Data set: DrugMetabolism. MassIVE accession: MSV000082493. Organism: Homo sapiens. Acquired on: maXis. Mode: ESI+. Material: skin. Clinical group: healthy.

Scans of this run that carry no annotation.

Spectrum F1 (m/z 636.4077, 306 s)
++++ [above 50% of base peak]: 633.456, 634.459
+++ [15-50%]: 636.406
++ [4-15%]: 337.107
+ [below 4%]: 633.349

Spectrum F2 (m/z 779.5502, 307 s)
++++ [above 50% of base peak]: 779.546
++ [4-15%]: 337.106, 775.506, 776.524, 777.529
+ [below 4%]: 123.113, 186.125, 217.142, 250.131, 253.160, 286.091, 289.145, 292.268, 294.255, 302.181, 307.208, 312.192, 355.310, 356.146, 407.193, 427.213, 432.180, 449.305, 463.381, 465.306, 477.330, 481.347, 515.351, 648.106, 750.708, 757.489, 774.623, 775.599, 776.044, 776.434, 777.384

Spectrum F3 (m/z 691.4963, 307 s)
++++ [above 50% of base peak]: 691.497
++ [4-15%]: 688.471, 689.477
+ [below 4%]: 115.072, 182.083, 184.101, 201.154, 219.122, 227.132, 261.111, 273.187, 321.202, 337.108, 361.219, 365.274, 370.232, 398.234, 415.222, 451.265, 452.273, 452.351, 507.359, 517.837, 548.357, 590.374, 592.418, 631.386, 637.494, 651.309, 655.456, 677.454, 677.519, 682.058, 688.527, 688.681, 689.390

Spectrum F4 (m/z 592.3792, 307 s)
++++ [above 50% of base peak]: 589.428
+++ [15-50%]: 590.432, 592.383

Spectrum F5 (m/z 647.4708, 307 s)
++++ [above 50% of base peak]: 337.107, 647.469
++ [4-15%]: 644.458, 645.426
+ [below 4%]: 234.116, 235.168, 297.233, 337.218, 338.106, 437.337, 468.327, 553.378, 643.435

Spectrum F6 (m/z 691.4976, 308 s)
++++ [above 50% of base peak]: 691.495
++ [4-15%]: 688.459, 689.471
+ [below 4%]: 100.117, 127.053, 133.084, 147.098, 156.108, 191.069, 191.147, 211.171, 229.037, 253.141, 337.105, 338.105, 341.130, 365.139, 373.288, 376.104, 382.222, 451.273, 459.231, 495.211, 523.245, 526.402, 573.418, 576.360, 577.258, 678.430, 687.460, 688.535, 688.630, 688.906, 689.408, 689.690, 689.964

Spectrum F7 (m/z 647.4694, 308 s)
++++ [above 50% of base peak]: 647.468
+++ [15-50%]: 337.104
++ [4-15%]: 644.434, 645.445
+ [below 4%]: 87.035, 161.041, 191.111, 217.099, 255.229, 261.214, 330.207, 334.767, 338.105, 366.159, 450.371, 475.380, 500.305, 590.816, 608.248, 643.714, 643.882

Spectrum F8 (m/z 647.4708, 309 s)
++++ [above 50% of base peak]: 647.470
+++ [15-50%]: 337.106
++ [4-15%]: 644.448, 645.427
+ [below 4%]: 165.131, 190.059, 235.803, 319.201, 336.231, 338.106, 397.251, 415.736, 459.317, 519.328, 644.384, 645.615, 645.902

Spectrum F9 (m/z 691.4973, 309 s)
++++ [above 50% of base peak]: 691.496
++ [4-15%]: 688.464, 689.424, 689.476
+ [below 4%]: 89.056, 114.060, 132.112, 133.082, 172.093, 177.109, 217.101, 221.106, 223.130, 225.148, 281.248, 285.284, 295.234, 306.133, 337.109, 341.333, 351.198, 395.370, 448.298, 451.259, 480.197, 491.254, 503.346, 512.320, 512.436, 588.267, 609.345, 670.027, 677.707, 687.463, 688.613, 689.739

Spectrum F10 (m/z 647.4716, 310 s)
++++ [above 50% of base peak]: 647.472
+++ [15-50%]: 337.104
++ [4-15%]: 645.439
+ [below 4%]: 81.066, 134.097, 137.024, 137.130, 146.090, 187.142, 229.831, 262.239, 281.239, 289.128, 313.269, 314.743, 338.111, 352.255, 373.226, 409.308, 412.734, 439.372, 453.359, 603.365, 609.382, 628.485, 631.449, 642.428, 643.433, 644.321, 644.438, 645.382

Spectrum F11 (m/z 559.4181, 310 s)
++++ [above 50% of base peak]: 559.418
++ [4-15%]: 557.411
+ [below 4%]: 99.075, 149.094, 157.121, 161.123, 184.060, 193.111, 217.149, 261.138, 294.024, 295.156, 295.223, 296.173, 304.185, 318.661, 321.238, 350.219, 435.288, 443.290, 454.381, 467.199, 468.253, 480.815, 487.375, 528.401, 538.413, 545.871, 554.172, 555.887, 556.278, 556.404, 556.442, 556.915, 557.305, 557.353

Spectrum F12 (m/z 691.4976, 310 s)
++++ [above 50% of base peak]: 691.498
++ [4-15%]: 688.470, 689.420, 689.477
+ [below 4%]: 89.056, 147.074, 149.128, 153.095, 155.095, 163.096, 177.108, 184.063, 184.084, 193.052, 236.095, 243.149, 265.160, 281.244, 297.243, 309.187, 338.111, 413.369, 444.250, 631.420, 660.383, 673.181, 687.444, 687.487, 688.419, 688.845, 689.323, 689.560, 689.603

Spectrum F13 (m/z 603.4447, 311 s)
++++ [above 50% of base peak]: 603.445
++ [4-15%]: 600.415, 601.420
+ [below 4%]: 89.057, 132.098, 133.083, 151.070, 161.130, 165.049, 165.076, 168.104, 191.100, 197.170, 248.156, 253.111, 253.224, 281.248, 286.189, 299.255, 319.177, 337.069, 337.118, 340.156, 351.222, 365.141, 366.147, 375.274, 473.349, 531.398, 545.770, 551.983, 553.345, 559.681, 576.970, 600.488, 600.532

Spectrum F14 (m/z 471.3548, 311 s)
++++ [above 50% of base peak]: 453.337
+++ [15-50%]: 383.335, 425.340, 454.340, 455.347, 469.331
++ [4-15%]: 143.069, 143.116, 163.069, 169.083, 177.116, 178.131, 189.111, 195.116, 205.165, 227.126, 243.138, 245.189, 248.139, 259.203, 263.222, 263.240, 283.228, 305.086, 349.240, 351.695, 354.285, 393.333, 406.370, 415.304, 423.331, 426.328, 429.201, 435.332, 451.326, 468.264

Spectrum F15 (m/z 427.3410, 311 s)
++++ [above 50% of base peak]: 427.341
+ [below 4%]: 95.082, 107.078, 111.079, 119.083, 135.081, 147.117, 148.123, 149.092, 155.092, 163.134, 177.127, 181.091, 187.144, 227.144, 247.130, 251.179, 267.157, 275.158, 276.275, 282.246, 324.170, 331.051, 340.312, 343.307, 357.253, 362.340, 363.331, 369.281, 385.190, 397.654, 406.327, 411.308, 411.350, 425.288, 425.320

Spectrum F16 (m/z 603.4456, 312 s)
++++ [above 50% of base peak]: 313.178, 603.446
++ [4-15%]: 314.182, 331.190, 600.416, 601.365, 601.419
+ [below 4%]: 315.184, 331.157, 365.129, 599.394

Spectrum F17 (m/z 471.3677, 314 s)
++++ [above 50% of base peak]: 471.366
++ [4-15%]: 437.340, 455.344, 469.339
+ [below 4%]: 121.098, 149.094, 179.064, 179.107, 205.126, 215.143, 224.168, 227.175, 230.998, 237.161, 244.964, 253.160, 253.256, 279.187, 281.220, 281.263, 299.255, 318.301, 327.265, 352.304, 353.250, 353.294, 369.326, 407.323, 409.323, 411.297, 411.327, 419.329, 438.345, 453.343, 456.354, 469.394

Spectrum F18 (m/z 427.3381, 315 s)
++++ [above 50% of base peak]: 427.339
++ [4-15%]: 347.313, 381.316
+ [below 4%]: 89.056, 109.092, 123.068, 123.113, 133.059, 151.091, 179.125, 187.111, 197.129, 199.124, 201.153, 203.169, 207.164, 217.145, 225.158, 242.923, 263.188, 270.235, 275.183, 286.208, 339.213, 340.277, 350.660, 353.338, 365.324, 380.322, 394.353, 409.307, 411.183, 411.366, 425.278, 425.332, 425.362

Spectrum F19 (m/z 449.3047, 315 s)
++++ [above 50% of base peak]: 369.297, 449.305
+++ [15-50%]: 431.350
++ [4-15%]: 83.042, 89.061, 137.126, 159.115, 171.129, 172.136, 176.145, 179.173, 183.120, 185.096, 187.074, 198.998, 207.172, 217.084, 222.164, 239.139, 247.169, 267.060, 275.218, 278.104, 279.240, 285.193, 294.222, 301.213, 315.228, 333.303, 370.300, 417.337, 429.353, 432.200, 435.287, 447.247, 447.308

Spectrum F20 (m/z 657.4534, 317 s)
++++ [above 50% of base peak]: 657.455
+++ [15-50%]: 133.083, 177.109
++ [4-15%]: 89.056, 102.065, 117.086, 124.075, 168.101, 184.063, 221.140, 265.141, 421.241, 653.939, 654.412, 654.547, 655.344, 655.392, 655.437, 655.552, 655.739
+ [below 4%]: 146.092, 188.101, 199.126, 213.118, 282.160, 339.109, 421.758, 439.337, 526.294, 538.188, 613.407, 621.891, 654.902, 655.227, 655.490, 655.836

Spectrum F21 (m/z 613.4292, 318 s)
++++ [above 50% of base peak]: 613.427
++ [4-15%]: 124.080, 611.376, 611.410
+ [below 4%]: 87.038, 89.054, 102.063, 115.071, 117.084, 137.141, 144.076, 146.090, 175.123, 177.115, 178.152, 183.100, 184.061, 201.153, 215.133, 221.126, 294.214, 312.289, 321.170, 327.195, 337.091, 401.254, 415.256, 435.295, 440.283, 480.258, 497.342, 529.169, 558.022, 610.317, 610.456, 611.330

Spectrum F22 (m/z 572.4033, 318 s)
++++ [above 50% of base peak]: 569.403
+++ [15-50%]: 570.403
++ [4-15%]: 81.027, 89.053, 101.094, 102.065, 117.086, 133.084, 146.097, 155.092, 157.116, 175.131, 236.127, 241.036, 289.195, 302.219, 337.105, 415.736, 567.221, 570.355, 570.877
+ [below 4%]: 87.044, 177.110, 179.092, 255.156, 268.128, 291.210, 444.958, 482.384, 569.494, 569.539, 570.147, 570.820

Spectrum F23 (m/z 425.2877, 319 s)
++++ [above 50% of base peak]: 425.288
++ [4-15%]: 121.056, 129.065, 137.128, 175.155, 180.989, 217.199, 295.237, 312.124, 343.230, 423.311
+ [below 4%]: 83.082, 149.130, 151.112, 189.010, 191.005, 191.102, 198.956, 201.158, 203.182, 205.047, 209.123, 237.045, 247.144, 268.171, 272.225, 273.104, 277.104, 281.166, 299.283, 300.206, 306.209, 357.246, 367.152, 383.290, 407.342

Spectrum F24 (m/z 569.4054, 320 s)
++++ [above 50% of base peak]: 569.401
++ [4-15%]: 567.379
+ [below 4%]: 169.029, 175.107, 186.124, 210.113, 215.145, 222.157, 227.177, 244.167, 249.044, 278.243, 286.200, 298.251, 313.224, 320.246, 353.223, 389.255, 393.343, 394.276, 394.782, 399.305, 418.396, 430.058, 437.209, 447.273, 486.266, 491.240, 508.335, 518.322, 549.409, 565.878, 566.394, 566.446, 566.638, 566.887

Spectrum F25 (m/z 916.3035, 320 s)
++++ [above 50% of base peak]: 601.317, 916.307
+++ [15-50%]: 265.168, 602.311
++ [4-15%]: 89.054, 144.075, 155.094, 177.112, 186.147, 190.120, 309.185, 323.842, 331.213, 336.764, 399.262, 435.330, 475.338, 747.024, 894.535, 895.365, 899.818, 912.451, 912.528, 913.476, 913.609, 914.074, 914.569

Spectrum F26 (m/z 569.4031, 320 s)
++++ [above 50% of base peak]: 569.403
++ [4-15%]: 195.107, 566.383, 566.872, 567.399
+ [below 4%]: 105.066, 157.121, 161.003, 177.112, 185.123, 190.120, 201.037, 203.042, 209.056, 233.097, 235.793, 242.160, 243.155, 245.138, 245.222, 256.163, 325.216, 327.069, 340.133, 352.309, 381.218, 382.288, 385.340, 407.317, 427.311, 447.286, 456.241, 503.315, 510.366, 511.264, 531.410

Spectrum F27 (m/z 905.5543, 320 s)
++++ [above 50% of base peak]: 905.548
+++ [15-50%]: 133.085, 904.038
++ [4-15%]: 89.055, 146.091, 166.088, 177.109, 221.139, 243.152, 265.165, 292.845, 298.309, 349.239, 358.262, 515.265, 529.339, 560.292, 601.312, 654.387, 678.757, 679.427, 709.435, 734.765, 857.514, 901.528, 901.609, 902.465, 902.826, 903.310, 903.534, 903.589, 903.638, 903.802

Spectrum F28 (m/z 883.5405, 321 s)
++++ [above 50% of base peak]: 883.538
+++ [15-50%]: 133.082, 177.108
++ [4-15%]: 89.056, 117.086, 155.092, 168.107, 199.093, 199.126, 210.111, 212.130, 221.137, 232.132, 243.152, 692.393, 872.017, 880.612, 881.063, 881.598, 881.806
+ [below 4%]: 287.170, 337.113, 341.341, 455.342, 624.483, 683.395, 758.949, 872.539, 880.512, 881.552

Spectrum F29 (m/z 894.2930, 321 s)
++++ [above 50% of base peak]: 894.292
++ [4-15%]: 89.059, 133.083, 166.096, 177.112, 221.135, 325.269, 332.201, 375.197, 457.163, 554.703, 615.414, 637.447, 718.636, 773.455, 777.167, 851.278, 861.532, 880.503, 891.560, 891.600, 891.647, 891.875, 892.499, 892.529, 892.599

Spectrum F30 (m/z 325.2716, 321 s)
++++ [above 50% of base peak]: 325.268
++ [4-15%]: 128.028, 163.137, 180.145, 205.085, 211.058, 251.197, 262.183, 282.876, 289.261, 296.158, 299.978, 303.171, 312.202, 317.177, 323.145

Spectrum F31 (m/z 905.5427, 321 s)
++++ [above 50% of base peak]: 905.555
+++ [15-50%]: 117.088, 861.021, 861.517, 901.561, 903.626
++ [4-15%]: 144.079, 161.098, 177.108, 188.100, 193.110, 212.149, 221.142, 253.149, 314.249, 323.849, 336.696, 337.107, 341.321, 397.227, 457.362, 655.359, 719.211, 808.559, 861.283, 861.766, 882.170, 883.277, 901.621, 901.674, 902.588, 903.502, 903.547, 903.813

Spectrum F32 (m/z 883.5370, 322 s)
++++ [above 50% of base peak]: 883.543
++ [4-15%]: 89.054, 124.077, 133.082, 177.106, 211.121, 237.877, 275.138, 337.106, 559.300, 623.495, 680.233, 805.016, 839.015, 840.218, 874.519, 877.534, 879.365, 879.476, 880.787, 881.089, 881.337, 881.625, 881.777, 881.963

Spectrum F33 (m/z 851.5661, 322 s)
++++ [above 50% of base peak]: 850.016, 851.569
+++ [15-50%]: 89.055, 848.577, 849.579
++ [4-15%]: 117.084, 131.069, 133.081, 144.077, 146.092, 155.097, 168.107, 177.107, 203.128, 232.128, 237.151, 243.123, 402.296, 684.856, 797.861, 824.559, 847.522, 847.570, 848.782, 849.026, 849.268, 849.477, 849.849

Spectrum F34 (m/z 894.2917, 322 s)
++++ [above 50% of base peak]: 894.289
+++ [15-50%]: 850.283, 850.516, 850.702, 891.553
++ [4-15%]: 133.082, 166.088, 271.902, 276.169, 276.789, 342.194, 342.356, 376.927, 380.777, 441.339, 456.377, 463.329, 487.315, 509.320, 557.442, 571.643, 573.369, 589.324, 699.252, 702.203, 707.465, 783.461, 795.005, 825.618, 861.766, 890.466, 890.562, 890.632, 891.611, 892.565, 892.605

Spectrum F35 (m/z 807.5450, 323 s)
++++ [above 50% of base peak]: 807.541
++ [4-15%]: 803.555, 804.517, 805.007, 805.516, 805.564
+ [below 4%]: 89.055, 117.086, 133.078, 163.078, 177.109, 179.140, 184.073, 210.117, 221.136, 243.154, 265.162, 293.196, 337.101, 357.218, 365.132, 366.029, 367.137, 386.123, 490.368, 495.257, 495.310, 497.364, 578.615, 694.027, 772.678, 793.234, 803.487, 804.738, 805.624, 805.997

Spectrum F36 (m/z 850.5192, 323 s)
++++ [above 50% of base peak]: 850.518
++ [4-15%]: 89.056, 131.068, 131.082, 133.080, 155.099, 157.079, 221.119, 221.144, 254.143, 309.189, 377.212, 397.230, 670.364, 690.078, 811.653, 847.569, 847.648, 848.557, 848.775
+ [below 4%]: 85.099, 320.175, 358.276, 385.370, 655.749, 684.383, 764.268, 841.688, 847.254, 848.438

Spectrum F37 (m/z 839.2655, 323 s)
++++ [above 50% of base peak]: 839.257
++ [4-15%]: 89.053, 124.079, 133.082, 146.092, 166.088, 177.111, 210.108, 243.148, 270.898, 276.156, 339.166, 341.350, 521.338, 667.337, 805.975, 833.511, 834.008, 835.313, 835.359, 835.532, 835.585, 836.360, 836.520, 836.570, 836.790, 836.926, 837.041, 837.333, 837.493, 837.547, 837.762

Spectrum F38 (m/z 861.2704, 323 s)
++++ [above 50% of base peak]: 861.275
+++ [15-50%]: 166.087, 265.159, 551.320, 859.551
++ [4-15%]: 121.095, 133.085, 208.123, 229.806, 250.800, 253.103, 259.221, 309.301, 402.298, 407.210, 463.266, 593.337, 684.042, 737.613, 763.855, 813.040, 828.517, 843.392, 857.505, 857.591, 858.566, 858.592, 858.639, 858.983, 859.048, 859.622

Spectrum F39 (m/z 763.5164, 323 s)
++++ [above 50% of base peak]: 763.518
++ [4-15%]: 760.481, 760.992, 761.522
+ [below 4%]: 149.095, 184.070, 221.139, 233.178, 245.038, 284.267, 291.069, 318.188, 329.154, 337.106, 360.210, 405.229, 421.359, 437.260, 451.319, 453.327, 479.506, 495.373, 496.505, 551.315, 644.905, 649.785, 657.436, 693.633, 703.244, 717.250, 743.510, 753.110, 759.477, 759.535, 761.066, 761.992

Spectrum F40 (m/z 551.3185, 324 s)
++++ [above 50% of base peak]: 551.320
++ [4-15%]: 549.296, 549.376
+ [below 4%]: 84.049, 115.957, 123.114, 141.100, 146.082, 193.115, 210.115, 228.135, 241.179, 246.224, 249.134, 258.077, 258.717, 261.107, 271.202, 283.263, 298.345, 307.777, 315.202, 337.096, 338.128, 345.236, 386.253, 421.188, 449.257, 450.264, 472.281, 477.240, 495.013, 534.657, 540.397, 548.038, 548.386
